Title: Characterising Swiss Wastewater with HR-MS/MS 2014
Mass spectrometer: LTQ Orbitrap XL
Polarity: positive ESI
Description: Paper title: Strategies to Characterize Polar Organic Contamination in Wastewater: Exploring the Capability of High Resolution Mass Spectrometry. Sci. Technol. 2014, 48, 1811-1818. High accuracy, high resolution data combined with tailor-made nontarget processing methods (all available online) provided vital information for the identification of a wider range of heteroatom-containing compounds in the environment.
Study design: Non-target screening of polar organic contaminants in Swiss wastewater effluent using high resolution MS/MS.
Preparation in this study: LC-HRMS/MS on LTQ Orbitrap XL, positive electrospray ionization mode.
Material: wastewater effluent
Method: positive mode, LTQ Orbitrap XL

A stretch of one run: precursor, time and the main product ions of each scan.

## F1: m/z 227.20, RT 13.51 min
#Product m/z, abundance
209.0421, 100
195.0024, 92
156.9910, 81
158.9455, 32
191.0930, 31
170.8132, 26
185.1327, 25
177.0424, 22
199.0146, 17
183.9998, 12

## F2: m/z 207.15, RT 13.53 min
#Product m/z, abundance
188.9980, 100
151.0243, 73
132.9178, 61
122.9148, 46
165.0834, 21
147.0399, 20
161.0466, 17
145.0082, 17
148.9780, 14
89.0827, 13

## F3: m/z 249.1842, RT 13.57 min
#Product m/z, abundance
231.0410, 100
203.0413, 13
188.9945, 10
192.9868, 7
175.1413, 6
207.0280, 5
232.0201, 4
213.1106, 4

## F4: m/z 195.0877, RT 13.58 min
#Product m/z, abundance
176.9996, 100
137.8575, 77
149.0055, 21
139.1158, 14
124.9280, 13
167.0410, 13
111.0139, 12
133.0880, 10
123.1057, 10
163.0124, 9

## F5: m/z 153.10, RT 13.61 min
#Product m/z, abundance
120.8795, 100
135.0560, 69
97.0948, 53
95.0560, 46
109.0337, 37
84.0448, 20
95.9223, 15
69.0292, 8
80.9556, 4

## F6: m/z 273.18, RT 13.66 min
#Product m/z, abundance
227.0220, 100
254.9796, 44
245.0273, 19
216.9707, 13
256.0533, 10
180.0451, 9
229.0921, 8
197.0838, 6
241.1256, 4

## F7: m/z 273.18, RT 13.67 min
#Product m/z, abundance
227.1795, 100
157.1006, 24
180.0893, 9
111.8622, 6
66.0766, 6
146.9218, 5
263.0137, 5
189.8071, 5

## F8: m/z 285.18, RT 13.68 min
#Product m/z, abundance
267.0001, 100
224.9983, 36
222.8774, 28
241.0296, 23
253.0519, 16
227.1265, 15
257.0591, 14
186.8928, 13
243.0627, 10
239.0389, 10

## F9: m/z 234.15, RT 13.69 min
#Product m/z, abundance
192.0069, 100
216.0096, 72
216.9718, 64
205.9009, 36
191.0951, 25
112.9717, 19
159.9141, 16
176.1346, 16
147.9032, 16
190.0930, 14

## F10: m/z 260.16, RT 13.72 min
#Product m/z, abundance
175.9654, 100
174.9670, 99
242.0747, 41
242.9244, 35
218.0966, 29
97.9497, 14
204.1017, 13
224.0043, 13
154.1072, 12
225.1311, 10

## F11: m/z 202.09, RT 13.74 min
#Product m/z, abundance
145.8450, 100
170.0075, 28
184.0581, 22
174.0378, 20
124.0048, 18
184.8757, 11
160.0986, 10
141.8529, 9
157.0791, 6

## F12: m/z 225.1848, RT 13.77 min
#Product m/z, abundance
208.9718, 100
195.0233, 63
158.8406, 51
171.0226, 35
191.0727, 28
185.0088, 23
167.1470, 15
157.1411, 15
177.1469, 15
199.0939, 12

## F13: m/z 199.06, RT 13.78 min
#Product m/z, abundance
125.9608, 100
181.0512, 40
124.9631, 34
157.0275, 30
142.8352, 29
166.9020, 29
182.0793, 28
170.9861, 24
72.0094, 19
163.1399, 10

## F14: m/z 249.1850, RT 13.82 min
#Product m/z, abundance
231.0366, 100
193.0160, 29
188.9907, 11
203.0243, 6
175.0634, 5
213.0515, 4

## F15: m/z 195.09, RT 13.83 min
#Product m/z, abundance
176.9431, 100
137.9450, 87
162.8581, 22
134.9206, 20
149.0612, 16
133.0253, 16
89.0021, 13
120.9449, 12
107.0961, 10
138.9788, 7

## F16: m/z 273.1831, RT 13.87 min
#Product m/z, abundance
255.0519, 100
227.0738, 34
228.9732, 15
244.9427, 12
167.1124, 11
212.9810, 9
237.0262, 8
255.9099, 7
225.1611, 6
217.0501, 6

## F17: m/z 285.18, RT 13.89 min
#Product m/z, abundance
267.0273, 100
222.9504, 40
253.0125, 37
257.0831, 24
186.8948, 19
239.2272, 17
243.0455, 17
268.0079, 17
229.0591, 15
249.1623, 14

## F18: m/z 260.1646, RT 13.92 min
#Product m/z, abundance
242.0922, 100
242.9028, 75
97.9486, 48
118.9460, 47
197.0736, 34
204.0487, 29
218.0326, 24
232.1724, 19
175.0688, 18
154.1234, 12

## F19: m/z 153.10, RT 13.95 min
#Product m/z, abundance
120.9444, 100
83.9095, 19
92.9818, 18
135.0203, 13
109.0368, 13
106.9212, 8
94.9499, 7
69.9544, 5
111.0483, 5

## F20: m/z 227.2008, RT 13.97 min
#Product m/z, abundance
209.1105, 100
195.1067, 38
191.0968, 28
184.8954, 21
171.0829, 21
199.1292, 14
135.0935, 14
153.0009, 9
156.9012, 8
211.9801, 8

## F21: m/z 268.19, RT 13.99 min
#Product m/z, abundance
250.1434, 100
183.0924, 44
171.0734, 43
226.0876, 43
211.0674, 34
218.0863, 30
136.0413, 29
250.9009, 26
194.9504, 26
240.2290, 26

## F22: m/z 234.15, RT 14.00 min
#Product m/z, abundance
191.9760, 100
216.0284, 43
162.9596, 39
216.9441, 35
181.0780, 34
198.0497, 34
176.0578, 21
113.9615, 16
190.9536, 16
187.9790, 16

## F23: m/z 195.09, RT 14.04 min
#Product m/z, abundance
176.9658, 100
137.9518, 85
162.8203, 32
133.0378, 16
148.9617, 16
135.0475, 11
111.0291, 9
178.0088, 8
106.9665, 7
88.9456, 6

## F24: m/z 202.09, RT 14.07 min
#Product m/z, abundance
145.8733, 100
184.8867, 30
169.9360, 21
124.0164, 10
174.0314, 8
184.0672, 8
95.9832, 4
127.8671, 4
156.9585, 4

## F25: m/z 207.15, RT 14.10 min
#Product m/z, abundance
189.0723, 100
136.9217, 98
150.9972, 27
132.9444, 21
146.9644, 13
118.9747, 9
161.0172, 6
164.9473, 6
122.9033, 5
88.8722, 5

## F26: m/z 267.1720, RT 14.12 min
#Product m/z, abundance
248.9256, 100
210.8617, 91
217.0746, 37
154.8193, 34
236.8104, 14
239.0690, 13
225.0626, 12
231.0764, 12
160.8607, 12
167.0361, 10

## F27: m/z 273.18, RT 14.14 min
#Product m/z, abundance
255.0734, 100
227.0832, 16
229.1176, 10
187.0388, 10
245.2513, 10
188.1573, 8
231.0233, 7
199.1080, 7
242.9944, 6
185.0692, 6

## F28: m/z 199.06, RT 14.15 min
#Product m/z, abundance
125.9094, 100
180.9480, 68
142.9467, 65
156.9285, 50
124.9510, 38
166.8830, 35
171.1146, 32
71.9566, 25
162.9898, 20
134.9117, 12

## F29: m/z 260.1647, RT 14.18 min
#Product m/z, abundance
243.0728, 100
242.0542, 64
118.9534, 32
97.9563, 31
86.0286, 21
174.9776, 18
203.9790, 14
176.0782, 9
154.0720, 9
182.9552, 8

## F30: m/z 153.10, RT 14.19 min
#Product m/z, abundance
120.9164, 100
134.8876, 26
84.0386, 22
110.8714, 17
108.9487, 12
124.9874, 12
95.0992, 10
135.9118, 7

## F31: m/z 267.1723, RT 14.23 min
#Product m/z, abundance
211.9468, 100
154.8170, 47
210.8678, 43
226.0657, 32
249.9673, 24
182.8751, 23
155.8856, 20
163.9281, 16
171.0526, 13
162.0277, 12

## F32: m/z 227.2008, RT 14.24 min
#Product m/z, abundance
209.0657, 100
158.8234, 54
195.0596, 49
191.0812, 37
184.9954, 31
171.0961, 31
198.9571, 21
212.1092, 12
180.9333, 12
110.9576, 10

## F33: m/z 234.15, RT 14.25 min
#Product m/z, abundance
217.0841, 100
191.9749, 91
216.1013, 58
206.1169, 35
176.0798, 32
187.9457, 28
191.1176, 27
174.9966, 20
146.0427, 19
160.0700, 19

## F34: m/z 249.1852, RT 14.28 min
#Product m/z, abundance
230.9821, 100
160.9767, 35
175.9952, 21
189.0063, 19
202.9201, 11
193.0090, 10
175.0876, 10
191.0359, 6
207.0833, 5
187.1059, 5

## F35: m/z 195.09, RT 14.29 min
#Product m/z, abundance
137.9095, 100
177.0289, 37
163.0013, 30
135.0308, 14
151.0251, 11
149.8177, 5
96.9632, 5
185.9817, 5
164.9512, 4
126.9015, 4

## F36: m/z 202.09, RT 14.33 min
#Product m/z, abundance
145.9068, 100
184.8540, 29
173.9977, 24
169.9200, 23
124.0730, 13
131.9613, 10
184.1604, 5
142.1757, 5
144.9624, 4

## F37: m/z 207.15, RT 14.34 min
#Product m/z, abundance
189.0150, 100
136.9159, 58
150.9298, 42
132.9757, 36
174.9047, 27
165.0447, 14
146.9249, 14
119.0076, 11
144.9211, 10
71.9001, 10

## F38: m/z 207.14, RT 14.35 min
#Product m/z, abundance
189.0418, 100
136.9200, 69
132.9434, 51
150.9532, 45
174.9075, 34
146.9670, 19
145.0514, 16
164.9131, 14
88.9156, 13
108.8971, 10

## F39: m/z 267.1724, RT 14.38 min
#Product m/z, abundance
210.8617, 100
249.0158, 4

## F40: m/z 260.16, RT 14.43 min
#Product m/z, abundance
242.9690, 100
242.0303, 63
186.0431, 40
174.9561, 37
200.1647, 29
225.1548, 29
85.9867, 22
231.9716, 21
245.1418, 18
181.9168, 16

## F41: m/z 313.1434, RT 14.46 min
#Product m/z, abundance
169.8879, 100
297.0098, 96
153.9747, 55
269.1321, 25
283.0614, 22
279.1104, 15
255.0884, 12
287.0794, 11
250.9954, 10
271.0106, 9

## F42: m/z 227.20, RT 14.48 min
#Product m/z, abundance
208.9995, 100
170.9544, 26
194.9178, 24
157.0316, 18
184.8675, 12
191.1606, 12
212.0470, 12
121.1094, 9
181.0306, 9
184.0841, 8

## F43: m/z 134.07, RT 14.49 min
#Product m/z, abundance
115.9488, 100
87.9521, 70
98.1330, 50
88.8715, 33

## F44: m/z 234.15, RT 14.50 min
#Product m/z, abundance
216.9687, 100
191.9566, 85
216.1066, 57
148.0052, 33
206.0018, 26
190.9442, 23
175.9931, 18
188.1184, 18
146.0036, 13
178.0978, 9

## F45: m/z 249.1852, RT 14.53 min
#Product m/z, abundance
231.0490, 100
160.8953, 13
175.8244, 12
189.0552, 11
175.0632, 7
193.0134, 7
203.1583, 6
191.0430, 6
159.9960, 5
133.0579, 4

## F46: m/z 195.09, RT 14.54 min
#Product m/z, abundance
137.8752, 100
177.0051, 62
162.8757, 30
132.9744, 17
88.9700, 16
135.0119, 14
167.1367, 11
152.9028, 9
148.9923, 8
138.9253, 7

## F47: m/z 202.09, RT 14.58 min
#Product m/z, abundance
145.8621, 100
170.0512, 33
123.9299, 24
174.1099, 17
185.0166, 13
160.1059, 13
184.0281, 10

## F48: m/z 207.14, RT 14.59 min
#Product m/z, abundance
189.0162, 100
150.9368, 78
137.0230, 60
132.9536, 57
174.8886, 39
144.9885, 33
89.0404, 28
165.0094, 25
147.0055, 22
71.8953, 12

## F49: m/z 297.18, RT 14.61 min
#Product m/z, abundance
279.0093, 100
251.1278, 25
281.1312, 15
265.0416, 14
280.0760, 13
261.1879, 9
241.1659, 7
236.9593, 5
255.1729, 5
223.1171, 4

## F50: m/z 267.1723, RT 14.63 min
#Product m/z, abundance
210.9116, 100
154.8903, 41
98.8329, 32

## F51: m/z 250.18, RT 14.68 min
#Product m/z, abundance
232.0673, 100
233.0479, 23
190.1237, 12
208.0753, 7
214.2226, 6
191.1369, 6
206.1320, 5
176.2135, 4
204.0073, 4

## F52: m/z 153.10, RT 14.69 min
#Product m/z, abundance
134.8881, 100
83.9998, 83
124.9758, 43
95.0096, 35
136.0350, 26

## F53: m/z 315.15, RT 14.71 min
#Product m/z, abundance
170.0270, 100
297.0372, 75
153.9794, 72
269.1137, 35
283.0689, 26
187.0550, 16
297.9351, 11
251.0389, 9
255.1293, 9
282.1676, 8

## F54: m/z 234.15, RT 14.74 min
#Product m/z, abundance
192.0330, 100
216.9716, 64
206.0884, 37
216.0484, 34
148.0212, 22
175.9974, 19
188.0143, 19
146.0331, 18
175.0516, 15
178.0386, 11

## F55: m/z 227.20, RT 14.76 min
#Product m/z, abundance
158.8584, 100
209.1365, 77
194.9897, 47
185.0329, 35
171.1337, 34
199.1097, 16
184.0590, 16
156.9650, 14
182.9061, 11
166.9566, 9

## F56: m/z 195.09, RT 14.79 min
#Product m/z, abundance
176.9622, 100
137.9187, 63
162.9735, 49
134.9328, 15
149.0217, 11
88.9675, 10
153.0666, 10
106.9821, 10
132.9600, 8
167.0169, 5

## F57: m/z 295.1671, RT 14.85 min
#Product m/z, abundance
278.9726, 100
251.0865, 39
265.1329, 28
280.0767, 19
253.1809, 13
241.0376, 11
208.9267, 11
132.9923, 11
261.2191, 10
268.9545, 7

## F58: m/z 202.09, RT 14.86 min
#Product m/z, abundance
145.8507, 100
184.9819, 29
169.9881, 25
183.8778, 14
173.8438, 12
160.0373, 5
131.9510, 4
123.9912, 4

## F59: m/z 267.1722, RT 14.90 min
#Product m/z, abundance
210.9515, 100
249.1502, 36
98.9096, 27
154.9203, 22
223.0974, 13
225.0483, 10
221.0974, 9
234.9870, 6
197.0315, 5
189.0630, 5

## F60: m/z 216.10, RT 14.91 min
#Product m/z, abundance
173.9763, 100
198.9537, 49
197.9529, 42
183.8883, 21
173.0069, 16
187.0265, 13
104.0653, 12
200.9605, 10
180.9729, 10
133.0399, 9

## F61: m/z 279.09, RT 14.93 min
#Product m/z, abundance
200.8795, 100
204.8036, 80
148.8763, 43
247.0217, 35
261.0909, 26
223.0743, 7
233.0231, 5
251.1815, 5

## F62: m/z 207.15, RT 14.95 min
#Product m/z, abundance
189.0683, 100
150.9626, 74
132.9622, 52
137.0026, 33
88.8753, 25
165.0703, 25
71.9694, 24
145.1698, 19
174.8413, 18
119.0456, 16

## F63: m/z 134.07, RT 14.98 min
#Product m/z, abundance
101.8536, 100
88.7502, 28
116.3111, 13
101.0470, 5
87.9670, 4

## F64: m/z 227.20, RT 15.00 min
#Product m/z, abundance
209.0604, 100
194.9532, 33
170.9628, 31
157.0123, 28
185.0659, 23
191.2095, 21
183.0536, 13
199.1140, 12
184.1576, 10
180.9303, 8

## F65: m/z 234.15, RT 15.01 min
#Product m/z, abundance
192.0286, 100
217.0255, 82
216.0763, 41
148.0384, 39
206.1387, 34
160.0538, 24
145.9097, 22
176.0266, 22
175.1644, 14
177.9006, 12

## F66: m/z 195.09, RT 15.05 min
#Product m/z, abundance
137.9982, 100
176.9989, 77
88.9397, 25
134.8319, 18
152.9386, 13
167.0713, 10
149.0823, 7
132.9993, 7
177.9185, 6
150.8984, 6

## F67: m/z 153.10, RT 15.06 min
#Product m/z, abundance
120.8342, 100
135.1302, 15
135.9854, 8
111.0015, 6
106.9899, 6
88.9115, 6
112.0288, 4

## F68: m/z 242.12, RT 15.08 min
#Product m/z, abundance
223.9389, 100
186.0788, 21
200.1162, 13
142.0803, 10

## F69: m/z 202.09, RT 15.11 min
#Product m/z, abundance
145.9212, 100
185.0395, 22
169.9529, 17
131.9885, 12
173.9124, 11
165.9607, 10
139.0282, 4

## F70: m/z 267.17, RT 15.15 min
#Product m/z, abundance
249.1047, 100
210.9459, 51
224.9705, 48
208.8983, 32
220.9963, 28
190.1937, 20
170.9259, 16
173.1276, 16
252.0111, 14
154.8885, 14

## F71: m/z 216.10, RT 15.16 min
#Product m/z, abundance
173.9032, 100
173.0367, 34
133.0395, 12
199.0971, 9
159.9595, 9
145.0358, 6
197.9048, 6
188.0672, 5
145.9943, 4

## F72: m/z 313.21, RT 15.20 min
#Product m/z, abundance
295.0160, 100
281.1216, 12
224.9732, 11
253.2545, 11
257.0699, 11
296.0196, 7
197.0427, 7
251.0862, 7
199.1122, 6
159.0604, 5

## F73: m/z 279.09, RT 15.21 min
#Product m/z, abundance
200.8876, 100
246.9803, 57
204.8777, 53
261.0108, 26
204.1838, 11
232.9696, 7
243.1566, 5

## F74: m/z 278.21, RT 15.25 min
#Product m/z, abundance
201.0206, 100
209.9580, 93
236.1819, 68
250.1640, 50
246.0180, 38
219.1217, 31
216.1626, 26
222.2500, 24
261.1661, 23
176.0415, 21

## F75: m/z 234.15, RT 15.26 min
#Product m/z, abundance
217.0307, 100
192.0533, 60
147.9728, 41
146.0932, 39
216.1184, 33
160.0126, 26
206.0929, 24
202.0154, 21
190.9714, 20
187.8694, 19

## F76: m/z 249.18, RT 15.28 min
#Product m/z, abundance
230.9620, 100
189.0715, 16
190.9794, 11
193.0502, 8
204.9596, 8
161.0341, 6
207.0823, 6
175.0638, 5

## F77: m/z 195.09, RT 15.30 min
#Product m/z, abundance
137.8545, 100
177.1143, 47
88.9548, 19
167.0735, 16
133.1023, 10
150.9554, 5
149.1840, 5

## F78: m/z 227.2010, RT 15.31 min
#Product m/z, abundance
208.9881, 100
157.0195, 89
194.9816, 47
184.9032, 22
183.9920, 18
191.0832, 17
170.9595, 15
177.0883, 12
199.1476, 9
209.9751, 8

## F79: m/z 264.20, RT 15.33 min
#Product m/z, abundance
246.9124, 100
246.1247, 25
231.8542, 20
229.1345, 15
222.0677, 7
190.9513, 7
219.0639, 7
204.1008, 5

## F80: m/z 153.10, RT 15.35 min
#Product m/z, abundance
125.0755, 100
110.1218, 89
138.9921, 57
134.8806, 49
107.0000, 19
111.0833, 11

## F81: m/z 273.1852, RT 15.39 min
#Product m/z, abundance
255.0464, 100
227.0130, 98
244.9886, 18
241.0906, 10
198.9278, 8
217.0898, 5
213.0788, 5
204.8559, 5
210.9954, 4

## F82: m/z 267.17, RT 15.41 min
#Product m/z, abundance
248.9877, 100
225.0148, 62
210.8668, 48
239.0281, 34
196.8854, 25
154.8762, 25
221.2019, 23
234.9660, 22
207.1214, 18
142.0942, 18

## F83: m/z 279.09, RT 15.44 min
#Product m/z, abundance
200.9306, 100
247.0666, 19
204.9179, 11
261.0980, 9
148.9697, 7
223.1720, 5

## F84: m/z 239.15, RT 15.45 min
#Product m/z, abundance
182.0072, 100
195.0195, 54
220.8911, 49
183.1133, 35
197.0074, 27
206.9495, 24
193.0635, 17
209.0357, 17
105.0103, 15
132.9373, 13

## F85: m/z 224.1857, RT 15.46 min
#Product m/z, abundance
169.8793, 100
184.0030, 91
208.0263, 29
209.0353, 20
198.0943, 18
141.9890, 17
193.9668, 17
148.0459, 13
143.9733, 7
164.9882, 6

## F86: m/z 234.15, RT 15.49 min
#Product m/z, abundance
216.9194, 100
216.0418, 77
147.8902, 69
191.9266, 52
205.8906, 44
188.0741, 33
146.0077, 28
176.1375, 24
178.0406, 21
191.1953, 20

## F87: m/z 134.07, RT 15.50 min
#Product m/z, abundance
116.0089, 100
88.9051, 71
87.9354, 29
101.0833, 9

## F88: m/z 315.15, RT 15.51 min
#Product m/z, abundance
169.9802, 100
269.1274, 58
153.9178, 46
297.0804, 39
244.9628, 24
174.8786, 19
283.1435, 15
280.2755, 9
287.1576, 8
189.1540, 8

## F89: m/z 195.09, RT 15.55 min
#Product m/z, abundance
137.9561, 100
177.0898, 37
132.8968, 18
149.0105, 15
152.9289, 11
167.0441, 9
134.9757, 9
139.0715, 8
151.0882, 6
137.0218, 5

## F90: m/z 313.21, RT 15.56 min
#Product m/z, abundance
295.0663, 100
269.0704, 24
281.0599, 17
267.0824, 16
271.1420, 11
253.1236, 10
249.0210, 6
303.9690, 5
285.0746, 5
162.9888, 5

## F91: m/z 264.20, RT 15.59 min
#Product m/z, abundance
247.0331, 100
246.0302, 21
231.8391, 12
208.2357, 6
196.1832, 5
219.0172, 4

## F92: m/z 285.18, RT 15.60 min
#Product m/z, abundance
222.7788, 100
267.2754, 69
238.9416, 61
252.8367, 53
257.1680, 51
241.0899, 41
225.1393, 30
160.9606, 30
186.8932, 30
125.0505, 24

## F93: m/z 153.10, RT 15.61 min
#Product m/z, abundance
139.0537, 100
135.0377, 90
124.8735, 45
108.9217, 27
110.9588, 18
94.9717, 15
92.9420, 15

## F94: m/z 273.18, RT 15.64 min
#Product m/z, abundance
255.0767, 100
226.9122, 23
241.0808, 21
198.9293, 14
230.9353, 7
204.9392, 6
215.0365, 6
160.8727, 5
196.9600, 5
173.1125, 5

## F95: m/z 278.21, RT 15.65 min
#Product m/z, abundance
200.9701, 100
260.1275, 49
210.0670, 44
236.2281, 26
246.0110, 15
261.1553, 14
232.0084, 11
250.0287, 10
214.9765, 9
190.1130, 6

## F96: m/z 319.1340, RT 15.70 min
#Product m/z, abundance
302.0191, 100
274.0393, 71
303.0641, 38
292.2245, 38
224.0084, 31
269.9870, 27
220.9519, 25
287.8194, 25
228.9040, 25
276.0613, 24

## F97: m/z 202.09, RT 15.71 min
#Product m/z, abundance
145.8332, 100
123.9526, 23
169.9179, 12
184.9886, 7
174.0533, 7
183.8486, 6
131.9318, 4

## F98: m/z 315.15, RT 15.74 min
#Product m/z, abundance
269.0003, 100
169.9449, 63
153.9480, 25
160.8376, 21
297.0750, 13
286.8482, 10
224.9984, 7
283.0047, 6

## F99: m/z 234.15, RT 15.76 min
#Product m/z, abundance
217.0453, 100
206.1051, 81
216.1310, 73
147.8987, 40
176.0755, 36
191.9056, 34
175.1532, 26
159.9150, 26
178.0302, 22
146.0253, 18

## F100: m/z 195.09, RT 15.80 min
#Product m/z, abundance
162.9332, 100
88.9414, 83
177.0692, 66
133.0405, 57
149.0640, 41
166.9578, 27
153.0842, 23
111.0944, 19
151.0912, 12
107.0354, 10

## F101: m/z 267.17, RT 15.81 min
#Product m/z, abundance
249.0529, 100
235.0244, 37
211.1120, 34
224.9507, 19
221.0534, 15
196.9709, 14
147.0783, 10
176.8822, 9
231.1427, 9
252.0142, 8

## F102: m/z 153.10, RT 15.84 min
#Product m/z, abundance
125.0263, 100
134.9957, 70
139.0546, 44
109.1262, 24
106.9042, 23
138.0233, 13
88.9663, 10
95.0424, 9

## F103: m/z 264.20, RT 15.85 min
#Product m/z, abundance
246.9551, 100
246.0918, 69
231.8895, 60
219.0389, 25
236.2932, 23
186.8637, 22
200.0403, 21
190.9650, 14
181.8741, 13
222.0111, 10

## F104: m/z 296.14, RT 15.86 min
#Product m/z, abundance
277.8948, 100
249.9239, 59
278.9056, 22
264.0945, 12
261.2189, 6
174.9239, 4
184.9942, 4
149.9597, 4

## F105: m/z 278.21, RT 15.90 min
#Product m/z, abundance
200.9677, 100
261.1583, 92
209.9677, 42
260.0258, 31
234.2364, 14
243.2397, 9
235.0642, 8
220.0926, 7
162.8282, 7
236.0397, 6

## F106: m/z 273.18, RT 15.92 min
#Product m/z, abundance
255.0512, 100
227.1146, 19
229.0060, 18
241.1402, 14
200.0587, 12
217.0094, 10
159.1064, 7
256.9721, 6
245.0772, 6
148.9159, 5

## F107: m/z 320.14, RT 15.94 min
#Product m/z, abundance
302.0162, 100
164.9529, 88
256.3188, 61
292.1992, 34
165.9634, 33
274.2154, 31
156.9157, 25
288.2443, 25
126.8940, 24
119.9234, 21

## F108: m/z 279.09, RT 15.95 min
#Product m/z, abundance
200.8753, 100
246.9414, 38
149.0208, 11
204.9873, 9
261.0453, 9
172.9902, 5
233.2557, 5

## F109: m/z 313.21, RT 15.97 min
#Product m/z, abundance
295.0830, 100
269.0105, 87
281.1135, 65
287.2055, 47
267.1762, 25
268.0580, 22
239.1564, 20
255.2907, 20
109.1170, 18
296.0348, 17

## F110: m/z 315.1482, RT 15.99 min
#Product m/z, abundance
269.0087, 100
169.9566, 59
153.9613, 39
225.0088, 18
296.9743, 17
286.8215, 13
283.0445, 9
271.0523, 7
187.0032, 5

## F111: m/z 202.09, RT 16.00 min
#Product m/z, abundance
145.8534, 100
170.0557, 13
123.9402, 11
187.1511, 9
183.9430, 8
184.9370, 7
156.9765, 5
131.1591, 5
174.0771, 5
142.0911, 5

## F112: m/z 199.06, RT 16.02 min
#Product m/z, abundance
126.0273, 100
111.0254, 23
166.8855, 20
71.9256, 20
124.9338, 18
154.9085, 17
180.9671, 16
134.9600, 11
156.8912, 11
142.9661, 9

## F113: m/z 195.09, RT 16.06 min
#Product m/z, abundance
137.8903, 100
177.0122, 60
88.9267, 58
133.0286, 41
162.9601, 24
151.0564, 17
107.0655, 17
135.0553, 13
153.0187, 8
139.0244, 7

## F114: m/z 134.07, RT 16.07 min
#Product m/z, abundance
101.8810, 100
88.8870, 10

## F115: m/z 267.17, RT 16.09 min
#Product m/z, abundance
249.0940, 100
211.0113, 75
220.9022, 36
185.1038, 30
250.0912, 21
234.9911, 20
154.9842, 19
196.8990, 17
168.9390, 16
223.1659, 16

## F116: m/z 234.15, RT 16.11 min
#Product m/z, abundance
217.0356, 100
216.0486, 60
147.9208, 50
192.1738, 34
145.9481, 24
201.7718, 23
175.0248, 22
119.9930, 21
205.9309, 21
188.1574, 20

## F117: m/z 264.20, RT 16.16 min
#Product m/z, abundance
246.1043, 100
231.9249, 86
204.9456, 51
222.0294, 39
218.8158, 22
152.0085, 22
229.1305, 21
217.8263, 20
246.9339, 13
115.0286, 13

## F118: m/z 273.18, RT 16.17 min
#Product m/z, abundance
255.0971, 100
204.8101, 19
227.0799, 16
198.8885, 14
240.9877, 8
212.9519, 7
175.1466, 6
229.1406, 6
242.8885, 6
217.0825, 5
